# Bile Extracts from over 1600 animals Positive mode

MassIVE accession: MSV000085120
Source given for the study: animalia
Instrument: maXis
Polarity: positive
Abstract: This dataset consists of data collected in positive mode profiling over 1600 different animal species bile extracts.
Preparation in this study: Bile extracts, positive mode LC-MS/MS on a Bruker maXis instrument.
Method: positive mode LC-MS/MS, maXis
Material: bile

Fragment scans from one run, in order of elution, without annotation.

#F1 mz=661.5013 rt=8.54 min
MZ | INTENSITY
209.113 | 19.2
235.136 | 7.8
333.246 | 9.0
349.235 | 14.3
351.254 | 9.0
363.241 | 9.1
365.215 | 12.3
365.240 | 13.3
367.206 | 28.3
367.241 | 65.0
368.260 | 10.3
658.471 | 21.5
659.481 | 91.8
661.493 | 100.0

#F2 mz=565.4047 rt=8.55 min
MZ | INTENSITY
158.962 | 18.2
226.943 | 7.0
253.141 | 5.4
283.268 | 5.0
294.862 | 5.2
309.160 | 7.3
310.149 | 3.7
339.289 | 6.5
340.305 | 3.9
523.353 | 12.4
524.369 | 8.2
562.429 | 5.4
563.419 | 6.5
565.409 | 100.0

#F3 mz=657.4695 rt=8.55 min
MZ | INTENSITY
209.110 | 12.1
233.085 | 11.1
319.230 | 13.7
347.207 | 12.6
349.232 | 16.0
350.239 | 14.7
363.198 | 13.7
365.228 | 29.0
366.221 | 11.8
367.203 | 14.0
367.240 | 29.9
655.398 | 13.0
655.461 | 38.1
657.473 | 100.0

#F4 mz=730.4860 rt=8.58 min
MZ | INTENSITY
184.071 | 22.6
200.951 | 3.9
261.144 | 12.0
264.121 | 30.6
265.128 | 7.2
350.072 | 4.3
350.156 | 100.0
351.159 | 27.3
404.241 | 9.9
422.234 | 6.5
531.369 | 3.7
661.467 | 4.9
727.480 | 4.4
728.502 | 4.1

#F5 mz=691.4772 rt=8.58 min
MZ | INTENSITY
209.114 | 39.3
221.116 | 21.0
235.124 | 19.0
251.094 | 34.1
251.122 | 36.2
265.135 | 30.0
269.082 | 20.8
269.110 | 18.1
379.222 | 22.4
381.210 | 38.0
688.438 | 25.0
688.501 | 26.7
689.492 | 100.0
691.470 | 70.6

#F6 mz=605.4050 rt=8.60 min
MZ | INTENSITY
179.074 | 26.4
200.951 | 56.7
207.067 | 26.2
221.113 | 27.2
225.073 | 92.4
226.082 | 19.9
320.219 | 41.4
349.230 | 52.7
493.271 | 34.8
545.377 | 35.4
546.385 | 20.2
603.426 | 51.0
603.457 | 56.2
605.403 | 100.0

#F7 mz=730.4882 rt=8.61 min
MZ | INTENSITY
184.072 | 12.5
200.949 | 2.7
235.116 | 2.2
261.138 | 3.7
264.115 | 8.8
350.155 | 100.0
351.116 | 2.6
351.158 | 15.9
352.156 | 3.9
404.240 | 7.1
422.254 | 7.0
591.419 | 2.5
727.456 | 3.6
727.520 | 3.5

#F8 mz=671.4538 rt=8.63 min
MZ | INTENSITY
195.103 | 16.1
209.112 | 37.5
261.144 | 23.5
264.127 | 24.1
275.122 | 18.5
279.115 | 14.8
291.118 | 21.6
331.221 | 13.8
335.215 | 15.5
485.330 | 24.1
486.321 | 15.2
571.360 | 65.5
572.355 | 30.8
669.473 | 100.0

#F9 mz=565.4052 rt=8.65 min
MZ | INTENSITY
147.078 | 2.7
158.960 | 12.2
225.106 | 16.3
226.103 | 3.4
226.948 | 16.9
253.134 | 3.7
281.132 | 7.4
283.255 | 3.7
294.840 | 2.7
311.297 | 3.2
341.311 | 4.4
563.313 | 3.9
563.401 | 6.6
565.404 | 100.0

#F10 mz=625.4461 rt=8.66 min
MZ | INTENSITY
226.948 | 12.6
249.142 | 19.5
317.208 | 100.0
318.208 | 24.4
331.222 | 30.5
335.216 | 64.6
336.224 | 11.5
349.232 | 76.6
477.980 | 9.2
540.004 | 20.2
558.017 | 8.2
622.029 | 87.4
623.035 | 20.4
625.440 | 70.4

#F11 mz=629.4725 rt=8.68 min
MZ | INTENSITY
209.113 | 25.1
249.140 | 13.5
317.208 | 11.8
318.206 | 8.8
331.227 | 7.0
335.217 | 17.1
336.217 | 3.9
337.189 | 4.9
349.232 | 86.2
350.233 | 21.9
626.445 | 5.9
627.396 | 4.2
627.461 | 12.3
629.474 | 100.0

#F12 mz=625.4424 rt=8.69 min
MZ | INTENSITY
209.111 | 23.2
249.142 | 8.0
317.206 | 100.0
318.209 | 18.4
319.221 | 11.7
331.218 | 26.7
335.218 | 31.8
347.212 | 10.9
349.232 | 50.8
475.991 | 9.1
540.007 | 20.9
622.027 | 73.9
623.025 | 32.7
625.445 | 57.3

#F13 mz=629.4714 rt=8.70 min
MZ | INTENSITY
209.112 | 54.9
249.145 | 5.6
317.205 | 13.3
318.212 | 7.9
319.221 | 4.3
331.219 | 9.3
333.230 | 12.3
334.235 | 5.4
335.209 | 9.0
349.233 | 100.0
350.235 | 23.8
626.449 | 7.0
627.457 | 17.1
629.470 | 79.7

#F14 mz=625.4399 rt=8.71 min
MZ | INTENSITY
209.115 | 22.9
317.205 | 100.0
318.206 | 25.0
319.222 | 8.8
331.221 | 21.8
333.199 | 12.3
333.236 | 16.0
335.220 | 13.3
349.232 | 53.8
540.011 | 11.5
541.010 | 9.5
622.029 | 90.4
623.040 | 32.8
625.445 | 45.2

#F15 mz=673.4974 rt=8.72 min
MZ | INTENSITY
200.951 | 5.1
209.115 | 4.9
335.218 | 16.2
347.284 | 5.2
349.236 | 5.0
357.241 | 4.0
391.247 | 7.3
392.243 | 4.1
443.269 | 3.2
485.319 | 8.0
571.363 | 6.7
572.367 | 3.2
671.484 | 8.6
673.501 | 100.0

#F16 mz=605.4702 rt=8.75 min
MZ | INTENSITY
200.951 | 35.3
209.116 | 5.4
235.126 | 5.8
236.100 | 7.6
249.145 | 5.2
299.191 | 5.4
320.218 | 16.1
349.148 | 8.5
349.231 | 98.9
350.239 | 15.1
351.224 | 6.1
602.442 | 15.2
603.456 | 52.4
605.466 | 100.0

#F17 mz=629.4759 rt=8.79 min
MZ | INTENSITY
209.117 | 4.2
223.131 | 2.6
317.206 | 4.2
319.225 | 6.0
321.239 | 4.8
331.221 | 9.1
332.224 | 2.7
333.239 | 10.5
335.219 | 8.3
336.216 | 3.2
349.232 | 60.4
350.237 | 13.1
627.461 | 10.8
629.473 | 100.0

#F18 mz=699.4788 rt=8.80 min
MZ | INTENSITY
158.964 | 16.0
226.949 | 34.0
235.130 | 11.0
264.261 | 11.5
349.240 | 44.0
363.210 | 23.7
419.243 | 11.0
629.483 | 41.7
630.479 | 25.8
631.495 | 100.0
632.435 | 13.4
632.490 | 41.7
633.507 | 19.5
699.482 | 91.1

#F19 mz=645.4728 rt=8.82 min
MZ | INTENSITY
209.114 | 6.5
236.089 | 6.7
261.108 | 5.2
264.115 | 7.9
275.122 | 9.0
331.223 | 6.0
333.202 | 22.8
335.219 | 8.0
349.192 | 6.3
351.206 | 8.1
365.232 | 5.3
642.465 | 6.3
643.453 | 15.3
645.472 | 100.0

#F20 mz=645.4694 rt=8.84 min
MZ | INTENSITY
221.110 | 10.9
261.113 | 21.8
264.115 | 11.4
275.122 | 13.4
318.208 | 12.1
330.191 | 11.2
333.189 | 16.2
333.238 | 12.0
349.197 | 10.2
353.268 | 12.4
642.473 | 58.9
643.398 | 10.7
643.473 | 52.5
645.470 | 100.0

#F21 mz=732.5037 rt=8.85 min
MZ | INTENSITY
184.072 | 4.5
200.949 | 6.2
209.108 | 3.2
220.127 | 3.7
221.112 | 3.9
226.952 | 3.4
264.117 | 13.1
265.126 | 3.8
349.230 | 3.8
350.066 | 4.8
350.157 | 100.0
351.157 | 15.1
353.195 | 3.0
379.229 | 3.1

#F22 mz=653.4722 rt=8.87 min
MZ | INTENSITY
200.946 | 5.8
216.917 | 3.7
271.132 | 3.9
317.209 | 24.2
329.220 | 3.5
335.220 | 3.9
337.266 | 4.2
349.231 | 13.0
371.211 | 4.0
373.237 | 9.2
377.272 | 5.9
378.286 | 3.8
651.513 | 27.8
653.469 | 100.0

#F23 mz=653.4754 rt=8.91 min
MZ | INTENSITY
226.949 | 3.7
277.219 | 4.0
317.206 | 30.2
318.210 | 4.8
335.216 | 13.2
342.203 | 4.1
349.232 | 8.9
371.208 | 3.7
373.237 | 7.3
377.267 | 7.7
650.504 | 3.7
651.445 | 4.1
651.521 | 9.9
653.472 | 100.0

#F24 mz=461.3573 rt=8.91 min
MZ | INTENSITY
147.119 | 5.6
158.962 | 11.5
190.925 | 6.7
200.897 | 5.8
200.946 | 9.1
240.235 | 5.6
317.237 | 8.5
345.267 | 11.3
346.287 | 5.3
459.371 | 6.0
461.354 | 100.0

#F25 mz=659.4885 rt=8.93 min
MZ | INTENSITY
195.100 | 6.8
209.113 | 27.3
261.143 | 9.7
265.134 | 6.9
349.235 | 7.4
363.215 | 13.1
365.222 | 12.9
377.269 | 41.4
378.280 | 8.4
417.261 | 7.6
656.461 | 11.1
657.421 | 25.4
657.499 | 100.0
659.484 | 50.3

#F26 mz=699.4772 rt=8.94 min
MZ | INTENSITY
158.962 | 14.6
200.943 | 13.1
209.111 | 29.0
226.950 | 12.6
249.144 | 13.1
321.127 | 5.9
349.233 | 68.9
350.236 | 21.0
629.476 | 16.2
631.492 | 100.0
632.386 | 6.0
632.489 | 39.6
633.486 | 9.5
699.487 | 11.1

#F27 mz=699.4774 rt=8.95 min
MZ | INTENSITY
158.957 | 3.1
209.115 | 25.0
226.944 | 6.2
249.139 | 6.5
333.228 | 3.8
346.225 | 3.1
349.236 | 43.8
350.231 | 12.3
409.219 | 3.0
629.472 | 9.7
631.487 | 100.0
632.495 | 33.1
633.490 | 10.4
643.464 | 3.6

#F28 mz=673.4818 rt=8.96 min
MZ | INTENSITY
200.948 | 44.7
209.114 | 35.5
333.205 | 22.6
333.237 | 26.8
349.228 | 25.9
377.237 | 25.0
379.200 | 39.4
381.217 | 27.7
391.244 | 33.2
585.408 | 41.3
605.473 | 55.0
606.479 | 30.5
670.477 | 44.7
671.492 | 100.0

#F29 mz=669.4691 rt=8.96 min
MZ | INTENSITY
158.966 | 13.4
200.950 | 35.9
209.117 | 20.2
225.109 | 11.4
331.189 | 41.6
333.242 | 29.3
349.230 | 12.4
377.225 | 49.4
378.230 | 16.1
379.249 | 15.8
381.213 | 11.6
391.232 | 14.9
605.493 | 23.7
669.474 | 100.0

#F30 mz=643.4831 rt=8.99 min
MZ | INTENSITY
200.947 | 10.3
216.921 | 5.7
235.129 | 6.2
264.122 | 6.7
331.224 | 9.0
333.247 | 9.4
347.206 | 12.4
349.232 | 10.6
349.264 | 5.8
350.231 | 5.5
361.195 | 5.5
363.241 | 21.6
641.472 | 40.6
643.490 | 100.0
